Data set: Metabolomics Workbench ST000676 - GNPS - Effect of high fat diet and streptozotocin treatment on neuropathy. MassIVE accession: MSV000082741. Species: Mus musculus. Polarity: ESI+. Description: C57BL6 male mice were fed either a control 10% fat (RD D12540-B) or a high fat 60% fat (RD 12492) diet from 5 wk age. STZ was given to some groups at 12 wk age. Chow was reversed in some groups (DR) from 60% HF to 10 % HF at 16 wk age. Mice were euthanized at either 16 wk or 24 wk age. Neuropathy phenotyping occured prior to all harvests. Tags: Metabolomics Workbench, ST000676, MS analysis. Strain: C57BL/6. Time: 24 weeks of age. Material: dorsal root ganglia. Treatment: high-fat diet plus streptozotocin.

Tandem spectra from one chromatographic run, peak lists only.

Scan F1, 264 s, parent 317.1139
59.061;1
128.955;2
196.950;2
256.967;16
282.250;3
298.899;1
300.264;9
300.284;1
300.304;3
317.114;100

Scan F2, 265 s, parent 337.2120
59.063;100
279.091;4
337.214;63

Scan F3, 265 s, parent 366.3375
88.113;100
110.060;3
279.093;3
296.332;4
338.342;3
348.327;12
366.335;42

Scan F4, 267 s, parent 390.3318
71.084;13
130.058;16
149.025;67
167.034;26
245.240;14
341.315;25
355.276;50
355.291;19
372.381;13
373.332;100

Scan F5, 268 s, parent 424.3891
59.063;88
239.142;46
312.220;92
338.349;38
364.027;28
368.274;100
406.368;45
407.334;34
407.369;30
407.401;56

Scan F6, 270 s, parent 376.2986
57.076;3
256.970;3
341.197;3
341.285;4
341.305;13
341.322;4
359.206;5
359.313;2
359.348;3
376.294;100

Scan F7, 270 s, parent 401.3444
59.060;1
88.113;11
144.018;6
149.137;4
187.151;3
341.094;4
360.317;15
365.313;6
383.332;11
401.341;100

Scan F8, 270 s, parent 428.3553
88.113;2
324.365;5
360.324;5
382.353;2
393.377;3
410.410;3
411.334;7
411.387;4
411.412;3
428.354;100

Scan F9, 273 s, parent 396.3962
59.063;79
271.320;2
338.343;13
396.395;100

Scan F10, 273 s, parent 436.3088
149.023;22
167.036;4
275.167;3
279.159;4
374.274;8
376.290;52
377.137;5
391.291;18
419.317;22
436.312;100

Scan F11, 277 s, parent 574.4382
60.085;1
101.108;1
102.128;36
149.023;1
205.085;1
279.157;2
361.192;4
417.257;4
473.317;12
574.438;100

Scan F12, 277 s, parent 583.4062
111.092;60
270.312;6
270.326;1
271.319;10
473.320;2
523.271;3
583.401;100

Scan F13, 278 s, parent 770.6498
296.334;3
297.330;4
298.346;36
361.193;6
417.255;7
473.316;22
474.319;8
475.325;8
492.347;2
770.654;100

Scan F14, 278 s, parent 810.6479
338.341;4
338.379;25
361.192;15
417.256;28
473.319;100
810.656;90

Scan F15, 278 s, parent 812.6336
338.379;5
339.381;6
340.320;19
340.355;4
340.393;100
361.278;5
417.258;4
473.313;12
474.321;19
475.324;12

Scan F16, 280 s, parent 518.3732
249.068;4
305.132;9
361.194;40
381.297;3
417.254;34
473.315;83
518.379;100

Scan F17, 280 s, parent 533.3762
59.063;2
249.065;2
305.131;9
361.193;37
417.256;34
473.319;100
474.327;2
533.381;42

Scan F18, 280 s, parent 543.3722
71.063;23
153.063;6
225.001;4
270.330;1
321.210;5
508.328;13
543.371;100

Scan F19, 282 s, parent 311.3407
114.048;16
127.084;19
139.118;40
161.105;21
251.047;18
268.128;25
276.197;100
277.181;25
294.184;39
294.210;39

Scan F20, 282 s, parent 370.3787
59.063;51
88.112;2
282.314;10
296.325;2
312.327;27
352.359;2
352.384;6
353.330;4
353.349;3
370.378;100

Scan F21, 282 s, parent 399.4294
59.063;4
88.113;100
129.055;4
175.019;6
255.202;4
338.968;8
381.323;8
382.314;10
382.371;9
399.431;42

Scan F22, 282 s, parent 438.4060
59.066;51
262.046;26
378.134;44
378.154;16
393.287;29
397.273;17
397.296;100
420.405;27
421.314;15
421.335;15

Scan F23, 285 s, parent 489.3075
265.065;17
317.091;4
317.107;11
321.120;23
377.174;25
377.197;25
431.377;7
433.252;46
473.316;5
489.313;100

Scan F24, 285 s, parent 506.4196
88.112;34
116.144;3
265.058;12
321.122;14
377.189;41
433.250;34
488.416;3
489.313;100
506.413;30

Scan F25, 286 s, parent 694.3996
74.098;4
270.319;1
327.297;1
407.266;4
414.279;2
415.275;5
416.282;4
579.534;38
677.552;2
694.404;100

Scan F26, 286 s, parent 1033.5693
413.269;47
561.440;2
643.295;89
1033.568;100

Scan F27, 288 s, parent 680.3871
59.063;8
290.288;5
354.382;4
439.203;3
495.267;16
551.325;15
607.393;29
621.316;5
663.455;100

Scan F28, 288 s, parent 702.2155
223.062;7
266.993;11
281.048;11
297.081;8
341.014;13
355.070;37
371.099;40
429.082;24
445.123;33
702.219;100

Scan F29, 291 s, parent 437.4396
88.115;10
149.024;18
150.025;8
217.052;12
261.042;22
339.288;6
377.129;59
392.282;11
420.318;23
437.436;100

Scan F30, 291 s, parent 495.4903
59.063;7
88.115;3
296.219;4
301.142;4
337.274;4
413.268;100
477.217;2
477.241;3
478.443;8
493.722;4
